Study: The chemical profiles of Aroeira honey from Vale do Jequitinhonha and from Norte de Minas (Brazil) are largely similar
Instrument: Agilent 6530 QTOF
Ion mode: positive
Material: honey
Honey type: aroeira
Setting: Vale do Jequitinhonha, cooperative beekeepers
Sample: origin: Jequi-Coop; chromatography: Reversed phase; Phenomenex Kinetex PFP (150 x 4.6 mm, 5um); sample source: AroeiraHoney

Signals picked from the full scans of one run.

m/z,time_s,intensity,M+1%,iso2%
314.129,608,3.2e3,-,-
333.187,608,2.0e3,-,-
103.054,608,1.8e3,-,-
315.154,608,1.7e3,-,-
261.125,608,1.7e3,-,-
425.171,608,1.1e3,-,-
459.281,609,1.9e3,-,-
476.308,609,2.2e3,-,-
279.158,609,1.5e3,-,-
350.174,609,1.5e3,-,-
267.113,609,1.5e3,-,-
232.028,609,1.0e3,-,-
388.133,610,1.1e3,-,-
201.121,610,1.0e3,-,-
381.145,610,3.2e3,-,-
329.168,610,1.3e3,-,-
245.080,610,1.0e3,-,-
180.101,611,2.4e3,-,-
348.107,611,2.8e3,-,-
211.029,611,2.7e3,-,-
227.111,611,2.6e3,-,-
349.101,611,2.4e3,-,-
134.059,612,2.1e3,-,-
200.108,612,1.7e3,-,-
109.067,612,1.5e3,-,-
387.144,612,1.3e3,-,-
414.165,612,1.3e3,-,-
495.246,612,9.9e2,-,-
134.893,612,9.9e2,-,-
151.111,612,9.7e2,-,-
209.154,612,1.6e3,-,-
137.060,612,1.5e3,-,-
213.074,612,1.5e3,-,-
159.010,612,1.3e3,-,-
211.086,612,1.3e3,-,-
104.107,612,1.0e3,-,-
194.118,612,1.0e3,-,-
216.127,612,9.9e2,-,-
353.153,613,1.4e3,-,-
125.097,613,1.3e3,-,-
197.069,613,1.2e3,-,-
317.153,613,1.1e3,-,-
217.103,613,1.0e3,-,-
249.147,613,2.4e3,-,-
128.949,613,1.6e3,-,-
127.074,613,1.5e3,-,-
274.110,613,1.4e3,-,-
521.280,613,1.2e3,-,-
307.149,613,1.2e3,-,-
110.071,613,1.0e3,-,-
433.142,613,9.9e2,-,-
321.094,614,1.6e3,-,-
347.169,614,1.2e3,-,-
150.126,614,1.1e3,-,-
249.145,614,1.1e3,-,-
125.986,614,1.0e3,-,-
303.145,614,9.7e2,-,-
309.125,614,9.6e2,-,-
181.085,614,1.6e3,-,-
241.099,614,1.5e3,-,-
394.168,614,1.4e3,-,-
152.903,614,1.1e3,-,-
420.156,615,2.8e3,28,-
333.184,615,1.4e3,-,-
116.931,615,1.3e3,-,-
446.798,615,1.0e3,-,-
160.075,615,1.8e3,-,-
361.117,615,1.6e3,-,-
211.132,615,1.4e3,-,-
301.191,616,1.5e3,-,-
251.120,616,1.3e3,-,-
297.097,616,1.2e3,-,-
335.105,617,1.8e3,-,-
262.108,617,1.5e3,-,-
158.060,617,4.0e3,-,-
159.068,617,2.6e3,-,-
121.029,617,2.3e3,-,-
338.092,617,1.8e3,-,-
363.114,617,1.1e3,-,-
509.222,617,1.1e3,-,-
353.302,617,1.1e3,-,-
385.147,617,1.0e3,-,-
349.100,618,3.1e3,-,-
121.101,618,2.6e3,-,-
309.102,618,2.2e3,-,-
161.132,618,1.5e3,-,-
137.132,618,1.1e3,-,-
349.186,618,9.7e2,-,-
189.128,618,3.6e3,-,-
165.129,618,3.2e3,-,-
123.116,618,2.0e3,-,-
135.116,618,1.9e3,-,-
147.116,618,1.8e3,-,-
439.188,618,1.7e3,-,-
197.071,618,1.2e3,-,-
251.124,618,1.1e3,-,-
105.033,618,1.0e3,-,-
217.108,618,1.0e3,-,-
348.105,619,2.8e3,-,-
119.086,619,2.5e3,-,-
107.049,619,1.0e3,-,-
267.113,619,1.0e3,-,-
388.132,619,9.8e2,-,-
356.173,619,2.2e3,30,-
289.125,619,1.9e3,-,-
441.802,619,1.6e3,-,-
475.210,619,1.6e3,-,-
242.117,619,1.3e3,-,-
167.105,619,1.2e3,-,-
152.981,619,1.1e3,-,-
299.109,619,1.0e3,-,-
258.113,620,1.9e3,-,-
137.964,620,1.1e3,-,-
416.245,620,1.1e3,-,-
298.106,620,1.1e3,-,-
270.113,620,3.6e3,30,-
335.100,620,1.8e3,-,-
372.077,620,1.7e3,-,-
378.092,620,1.6e3,-,-
150.125,620,1.5e3,-,-
127.041,620,1.3e3,-,-
316.118,620,1.3e3,-,-
280.121,620,1.1e3,-,-
162.113,620,1.1e3,-,-
109.039,621,1.3e3,-,-
311.140,621,1.1e3,-,-
321.124,621,9.7e2,-,-
445.793,621,2.1e3,-,-
382.149,621,1.2e3,-,-
388.128,621,1.1e3,-,-
132.101,621,1.0e3,-,-
367.131,622,2.6e3,34,-
128.952,622,1.9e3,-,-
348.131,622,1.2e3,-,-
228.102,622,1.0e3,-,-
241.105,622,1.2e3,-,-
137.063,622,1.0e3,-,-
217.105,623,1.3e3,-,-
137.096,623,1.5e3,-,-
455.179,623,1.2e3,37,-
303.144,623,1.1e3,-,-
283.109,624,3.6e3,33,-
317.121,624,1.6e3,-,-
265.025,624,1.1e3,-,-
261.043,624,9.9e2,-,-
189.127,625,2.9e3,18,-
161.132,625,2.1e3,-,-
109.072,625,1.3e3,-,-
151.074,625,1.1e3,-,-
240.943,625,2.8e3,-,-
266.116,625,2.4e3,-,-
121.101,625,2.1e3,-,-
165.128,625,2.0e3,-,-
402.166,625,1.2e3,-,-
201.122,625,1.2e3,-,-
122.128,625,1.1e3,-,-
281.047,625,9.6e2,-,-
207.098,626,2.2e3,-,-
388.132,626,1.2e3,-,-
194.120,626,1.1e3,-,-
520.333,626,1.5e3,-,-
353.115,626,1.3e3,-,-
284.223,627,4.3e3,25,-
195.033,627,2.3e3,-,-
503.308,627,1.6e3,-,-
147.117,627,1.3e3,-,-
321.093,627,1.1e3,-,-
307.110,627,9.8e2,-,-
185.072,627,2.0e3,-,-
124.991,627,1.5e3,-,-
261.125,627,1.4e3,-,-
150.129,627,1.1e3,-,-
167.034,627,1.1e3,-,-
273.132,627,1.0e3,-,-
351.171,628,2.3e3,33,-
407.225,628,1.3e3,-,-
225.108,628,1.1e3,-,-
263.127,628,3.3e3,-,-
293.101,628,2.4e3,-,-
315.157,628,2.0e3,-,-
197.070,628,2.0e3,-,-
312.165,628,1.8e3,-,-
219.062,628,1.6e3,-,-
211.005,628,1.4e3,-,-
111.081,628,1.3e3,-,-
343.174,629,1.9e3,-,-
356.182,629,1.9e3,-,-
229.016,629,1.6e3,-,-
287.110,629,1.5e3,-,-
184.084,629,1.4e3,-,-
305.154,629,9.8e2,-,-
123.117,629,3.0e3,-,-
200.059,629,2.6e3,-,-
138.090,629,1.8e3,-,-
167.061,629,1.5e3,-,-
369.147,629,1.0e3,-,-
123.099,630,3.0e3,-,-
362.148,630,2.0e3,-,-
393.108,630,1.7e3,-,-
245.080,630,1.2e3,-,-
184.090,630,1.0e3,-,-
309.124,630,1.0e3,-,-
371.158,630,1.8e3,-,-
150.127,630,1.3e3,-,-
179.057,630,1.3e3,-,-
139.006,630,1.1e3,-,-
139.075,630,1.0e3,-,-
374.196,631,2.0e3,-,-
539.269,631,1.3e3,-,-
328.144,631,1.1e3,-,-
303.177,631,1.8e3,-,-
209.154,631,1.4e3,-,-
164.930,631,1.0e3,-,-
249.146,632,1.5e3,-,-
125.095,632,1.3e3,-,-
209.152,632,2.4e3,-,-
199.065,632,2.4e3,-,-
317.122,632,1.2e3,-,-
151.110,632,1.1e3,-,-
120.044,632,9.7e2,-,-
197.049,633,3.0e3,-,-
355.130,633,2.9e3,29,-
377.214,633,1.2e3,-,-
215.127,633,1.1e3,-,-
365.111,633,1.1e3,-,-
131.085,633,1.1e3,-,-
181.054,633,1.0e3,-,-
249.110,634,1.3e3,-,-
289.154,634,1.2e3,-,-
167.036,634,1.1e3,-,-
333.154,634,2.2e3,-,-
477.202,634,2.1e3,-,-
287.110,634,1.5e3,-,-
323.139,634,1.4e3,-,-
283.112,634,1.1e3,-,-
311.103,635,2.0e3,-,-
158.153,635,1.4e3,-,-
173.081,635,3.0e3,-,-
112.955,635,1.7e3,-,-
239.123,635,1.1e3,-,-
105.036,635,1.1e3,-,-
109.076,635,1.1e3,-,-
217.107,636,2.1e3,-,-
317.117,636,1.4e3,-,-
152.903,636,1.1e3,-,-
111.044,636,1.7e3,-,-
281.093,636,1.6e3,-,-
441.805,636,1.0e3,-,-
155.072,636,1.0e3,-,-
145.072,637,1.2e3,-,-
207.029,637,1.1e3,-,-
353.306,637,1.0e3,-,-
348.125,637,1.0e3,-,-
133.101,638,2.1e3,-,-
261.125,638,1.8e3,-,-
363.122,638,1.4e3,-,-
521.273,638,1.4e3,-,-
109.065,638,3.4e3,-,-
167.069,638,2.1e3,-,-
193.122,638,1.5e3,-,-
127.073,638,1.2e3,-,-
235.044,639,2.3e3,-,-
355.103,639,2.0e3,36,33
475.326,639,2.0e3,-,-
150.091,639,1.6e3,-,-
460.275,639,1.4e3,-,-
177.021,639,1.3e3,-,-
517.225,639,2.9e3,31,-
340.167,639,2.7e3,-,-
453.343,639,1.8e3,-,-
280.146,639,1.4e3,-,-
373.185,639,1.0e3,-,-
109.028,639,1.0e3,-,-
371.127,640,1.6e3,-,-
179.143,640,2.6e3,-,-
137.097,640,1.1e3,-,-
345.153,640,1.1e3,-,-
105.033,640,9.8e2,-,-
315.154,641,2.0e3,31,-
265.022,641,1.2e3,-,-
441.295,641,1.1e3,-,-
163.040,641,9.6e2,-,-
213.066,641,1.2e3,-,-
223.064,641,1.1e3,-,-
261.122,642,1.4e3,-,-
317.116,642,1.3e3,-,-
353.301,642,1.3e3,-,-
216.979,642,1.1e3,-,-
263.087,642,1.8e3,-,-
105.036,642,1.6e3,-,-
213.044,642,1.4e3,-,-
379.100,642,1.4e3,-,-
309.129,642,1.0e3,-,-
233.135,642,1.0e3,-,-
292.986,642,1.0e3,-,-
268.063,642,9.9e2,-,-
163.037,642,9.6e2,-,-
335.100,643,2.8e3,-,-
265.054,643,2.8e3,-,-
369.143,643,1.8e3,-,-
119.049,643,1.5e3,-,-
107.049,643,1.4e3,-,-
361.146,643,1.4e3,-,-
383.126,643,1.3e3,-,-
564.359,643,1.2e3,-,-
547.334,643,1.2e3,-,-
174.091,643,1.0e3,-,-
314.129,643,4.3e3,-,-
281.035,643,3.9e3,-,-
109.068,643,2.6e3,-,-
135.080,643,2.6e3,-,-
161.060,643,2.3e3,-,-
333.004,643,1.7e3,-,-
255.083,643,1.4e3,-,-
245.077,643,1.4e3,-,-
103.054,643,1.3e3,-,-
281.094,643,1.2e3,-,-
296.147,643,1.1e3,-,-
223.005,644,3.8e3,-,-
151.076,644,3.3e3,-,-
219.061,644,3.3e3,-,-
220.095,644,2.5e3,-,-
453.083,644,1.5e3,-,-
118.041,644,1.3e3,-,-
114.091,644,9.9e2,-,-
190.050,644,9.8e2,-,-
179.069,644,2.6e3,-,-
220.098,644,2.4e3,-,-
315.133,644,1.9e3,-,-
134.071,644,1.8e3,-,-
123.080,644,1.6e3,-,-
144.176,644,1.4e3,-,-
211.028,644,1.2e3,-,-
348.085,644,1.1e3,-,-
255.025,644,1.0e3,-,-
165.054,645,2.7e3,-,-
350.112,645,1.9e3,-,-
346.130,645,1.1e3,-,-
167.035,645,1.3e3,-,-
501.183,645,1.1e3,-,-
256.108,645,1.0e3,-,-
287.111,645,1.0e3,-,-
122.130,645,9.7e2,-,-
148.076,646,2.1e3,-,-
189.066,646,1.7e3,-,-
119.084,646,1.3e3,-,-
315.138,646,3.1e3,-,-
111.090,646,1.1e3,-,-
339.143,646,1.1e3,-,-
215.124,646,1.0e3,-,-
268.141,646,9.6e2,-,-
158.059,647,3.1e3,-,-
240.942,647,2.8e3,-,-
128.951,647,2.1e3,-,-
363.135,647,2.0e3,-,-
214.019,647,1.4e3,-,-
170.995,647,1.2e3,-,-
318.163,647,1.2e3,-,-
223.094,647,1.2e3,-,-
260.021,647,1.2e3,-,-
401.156,647,1.0e3,-,-
118.065,647,3.9e3,-,-
285.126,647,2.1e3,-,-
331.113,647,1.2e3,-,-
198.050,647,1.1e3,-,-
345.151,647,1.0e3,-,-
176.070,648,2.6e3,-,-
265.104,648,1.8e3,-,-
137.095,648,1.4e3,-,-
109.028,648,1.1e3,-,-
346.123,648,1.0e3,-,-
145.076,648,2.3e3,-,-
110.070,648,1.4e3,-,-
159.083,648,1.0e3,-,-
387.157,649,1.1e3,-,-
105.069,649,3.3e3,-,-
135.117,649,1.1e3,-,-
150.092,650,2.7e3,-,-
149.056,650,2.0e3,-,-
201.122,650,1.7e3,-,-
399.140,650,1.3e3,-,-
268.069,650,1.0e3,-,-
309.124,650,1.0e3,-,-
108.081,650,2.6e3,-,-
271.115,650,1.7e3,-,-
308.090,650,1.3e3,-,-
307.086,650,1.1e3,-,-
205.122,651,3.0e3,-,-
333.155,651,2.6e3,-,-
265.022,651,1.4e3,-,-
126.967,651,1.4e3,-,-
132.102,651,1.3e3,-,-
187.112,651,1.1e3,-,-
267.113,651,4.3e3,-,-
177.126,651,1.3e3,-,-
163.113,651,1.1e3,-,-
243.941,651,1.0e3,-,-
139.075,652,1.4e3,-,-
116.930,652,1.3e3,-,-
393.081,652,1.0e3,-,-
